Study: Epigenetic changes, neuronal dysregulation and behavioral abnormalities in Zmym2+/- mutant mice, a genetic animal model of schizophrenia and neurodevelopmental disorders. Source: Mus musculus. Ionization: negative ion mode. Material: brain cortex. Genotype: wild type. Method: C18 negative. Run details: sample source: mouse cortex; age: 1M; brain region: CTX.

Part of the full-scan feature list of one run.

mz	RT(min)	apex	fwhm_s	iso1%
341.907	0.91	4.2e5	2	-
418.953	0.91	4.2e5	3	-
398.025	0.92	3.0e6	2	-
424.965	0.92	2.6e6	2	-
461.046	0.92	2.3e6	3	-
447.817	0.92	1.4e6	2	-
599.016	0.92	1.2e6	2	-
536.067	0.92	1.2e6	3	-
470.046	0.92	1.1e6	2	-
779.081	0.92	1.1e6	1	-
239.034	0.92	8.7e5	2	-
608.998	0.92	8.2e5	3	-
586.852	0.92	7.5e5	1	-
511.022	0.92	7.0e5	3	-
639.763	0.92	7.0e5	3	-
689.050	0.92	6.9e5	2	-
541.787	0.92	6.8e5	2	-
103.003	0.92	6.4e5	3	-
174.946	0.92	5.6e5	4	-
749.069	0.92	4.4e5	1	-
426.908	0.92	3.7e5	3	-
241.011	0.92	3.0e6	2	-
273.038	0.92	2.9e6	3	-
344.038	0.92	2.7e6	3	-
574.933	0.92	2.7e6	3	-
196.950	0.92	2.5e6	2	-
469.059	0.92	2.1e6	2	-
552.952	0.92	2.0e6	2	-
462.920	0.92	2.0e6	2	-
163.024	0.92	1.9e6	2	-
184.985	0.92	1.9e6	6	-
617.027	0.92	1.7e6	2	-
80.963	0.92	1.7e6	2	-
207.014	0.92	1.6e6	5	-
361.017	0.92	1.6e6	2	-
178.940	0.92	1.6e6	2	-
226.012	0.92	1.5e6	2	-
101.024	0.92	1.3e6	3	-
431.036	0.92	1.2e6	3	-
541.032	0.92	1.2e6	2	-
587.017	0.92	1.2e6	2	-
175.037	0.92	1.2e6	4	-
323.028	0.92	1.2e6	3	-
261.037	0.92	1.0e6	2	-
650.928	0.92	9.9e5	2	-
112.040	0.92	9.8e5	3	-
530.066	0.92	9.8e5	2	-
503.056	0.92	9.7e5	1	-
248.956	0.92	9.7e5	2	-
371.014	0.92	9.1e5	3	-
451.001	0.92	8.6e5	3	-
646.954	0.92	8.4e5	3	-
609.869	0.92	8.1e5	2	-
185.012	0.92	7.5e5	2	-
786.853	0.92	7.1e5	2	-
519.837	0.92	6.7e5	2	-
294.927	0.92	6.2e5	2	-
152.002	0.92	6.1e5	4	-
183.886	0.92	5.9e5	3	-
92.227	0.92	5.8e5	2	-
496.986	0.92	5.7e5	2	-
477.040	0.92	5.6e5	2	-
401.025	0.92	5.2e5	2	-
613.808	0.92	4.7e5	3	-
711.786	0.92	4.1e5	3	-
307.007	0.92	3.0e6	2	-
243.027	0.92	2.5e6	2	-
110.985	0.92	2.5e6	2	-
484.902	0.92	1.7e6	3	-
275.017	0.92	1.3e6	2	-
445.015	0.92	1.3e6	3	-
421.038	0.92	1.3e6	2	-
639.009	0.92	1.2e6	2	-
548.978	0.92	1.2e6	4	-
320.977	0.92	1.1e6	4	-
302.533	0.92	1.0e6	5	-
525.018	0.92	9.8e5	3	-
672.911	0.92	9.6e5	3	-
340.993	0.92	9.3e5	3	-
560.896	0.92	7.7e5	1	-
688.876	0.92	7.6e5	2	-
736.987	0.92	7.5e5	2	-
341.003	0.92	7.4e5	2	-
298.023	0.92	6.8e5	3	-
185.022	0.92	5.5e5	2	-
213.017	0.92	4.6e5	2	-
152.995	0.93	2.6e6	3	-
386.926	0.93	2.4e6	3	-
446.947	0.93	1.5e6	4	-
298.993	0.93	1.3e6	3	-
85.029	0.93	1.3e6	3	-
94.981	0.93	1.2e6	4	-
379.027	0.93	1.2e6	3	-
443.811	0.93	1.2e6	3	-
439.048	0.93	9.9e5	3	-
268.983	0.93	8.6e5	2	-
544.923	0.93	8.0e5	3	-
162.970	0.93	7.9e5	7	-
296.977	0.93	7.9e5	2	-
328.931	0.93	7.0e5	2	-
